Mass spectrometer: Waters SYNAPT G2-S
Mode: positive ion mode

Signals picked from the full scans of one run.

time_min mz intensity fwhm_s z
0.98 546.413 2.3e2 37 -
1.01 139.117 3.0e2 18 -
1.01 429.246 2.5e2 17 -
1.01 243.287 2.2e2 19 -
1.01 288.251 2.2e2 9 -
1.05 837.263 4.0e2 19 -
1.05 608.407 2.3e2 32 -
1.05 260.241 1.8e2 20 -
1.05 200.234 1.7e2 24 -
1.10 536.179 5.2e2 39 -
1.10 343.298 4.5e2 60 -
1.10 694.207 2.7e2 53 -
1.10 236.161 2.6e2 39 -
1.13 371.069 2.3e2 17 -
1.13 91.047 2.2e2 24 -
1.13 210.122 2.0e2 15 -
1.13 270.312 1.9e2 17 -
1.17 910.307 5.3e2 15 -
1.17 516.258 3.3e2 65 -
1.17 83.078 2.2e2 37 -
1.17 169.127 2.2e2 15 -
1.20 246.230 2.6e2 24 -
1.20 307.046 2.2e2 24 -
1.23 318.280 3.7e2 64 -
1.23 613.198 2.5e2 28 -
1.27 488.521 2.3e2 11 -
1.35 393.216 3.6e2 19 -
1.39 381.083 4.5e2 73 -
1.39 113.108 3.1e2 90 -
1.39 503.119 2.6e2 19 -
1.42 288.923 3.2e2 17 -
1.45 365.108 5.1e2 56 -
1.45 288.417 4.6e2 13 -
1.45 100.105 2.2e2 22 -
1.49 130.153 3.9e2 24 -
1.49 288.154 3.0e2 13 -
1.49 402.361 1.5e2 13 -
1.54 257.233 4.0e2 33 -
1.54 476.316 3.4e2 50 -
1.54 985.314 2.9e2 32 -
1.54 187.187 2.4e2 13 -
1.54 358.372 1.9e2 15 -
1.57 288.550 5.4e2 13 -
1.57 251.123 3.4e2 13 -
1.57 228.226 2.7e2 20 -
1.57 402.289 2.2e2 20 -
1.57 171.144 2.1e2 19 -
1.61 751.272 5.0e2 8 -
1.61 147.163 2.6e2 11 -
1.61 269.302 2.4e2 28 -
1.61 837.262 2.2e2 16 -
1.64 162.404 4.2e2 9 -
1.64 217.101 3.4e2 20 -
1.64 611.213 3.2e2 15 -
1.64 551.647 1.6e2 20 -
1.67 318.280 3.7e2 64 -
1.67 332.409 2.3e2 14 -
1.73 268.263 3.3e2 45 -
1.73 332.310 2.7e2 16 -
1.76 429.094 3.6e2 30 -
1.76 195.115 2.3e2 37 -
1.76 58.058 1.8e2 26 -
1.76 542.580 1.7e2 32 -
1.79 338.164 4.2e2 8 -
1.79 608.401 2.9e2 20 -
1.79 422.479 2.4e2 26 -
1.79 604.370 2.4e2 22 -
1.82 335.343 3.7e2 37 -
1.82 320.297 3.2e2 8 -
1.86 762.256 5.5e2 20 -
1.86 286.309 2.9e2 62 -
1.89 272.257 5.4e2 41 -
1.89 374.257 5.3e2 11 -
1.89 415.261 3.0e2 26 -
1.89 197.124 3.0e2 62 -
1.89 520.350 2.5e2 26 -
1.94 217.100 5.5e2 16 -
1.94 1129.380 3.7e2 24 -
1.94 173.123 3.5e2 24 -
1.94 261.125 3.1e2 19 -
1.94 171.143 2.9e2 49 -
1.94 332.408 2.9e2 13 -
1.94 125.101 2.7e2 20 -
1.94 332.362 2.3e2 11 -
1.94 251.174 2.1e2 15 -
1.98 488.521 3.9e2 37 -
1.98 98.968 3.1e2 33 -
1.98 111.085 3.0e2 60 -
1.98 178.117 2.8e2 24 -
1.98 300.290 2.3e2 24 -
1.98 502.384 2.0e2 20 -
1.98 316.285 1.8e2 31 -
2.01 255.131 3.4e2 10 -
2.01 132.096 2.6e2 35 -
2.01 501.297 2.5e2 22 -
2.01 459.287 2.5e2 15 -
2.01 357.068 2.3e2 24 -
2.01 399.256 2.0e2 19 -
2.04 501.291 4.0e2 34 -
2.04 366.413 3.1e2 35 -
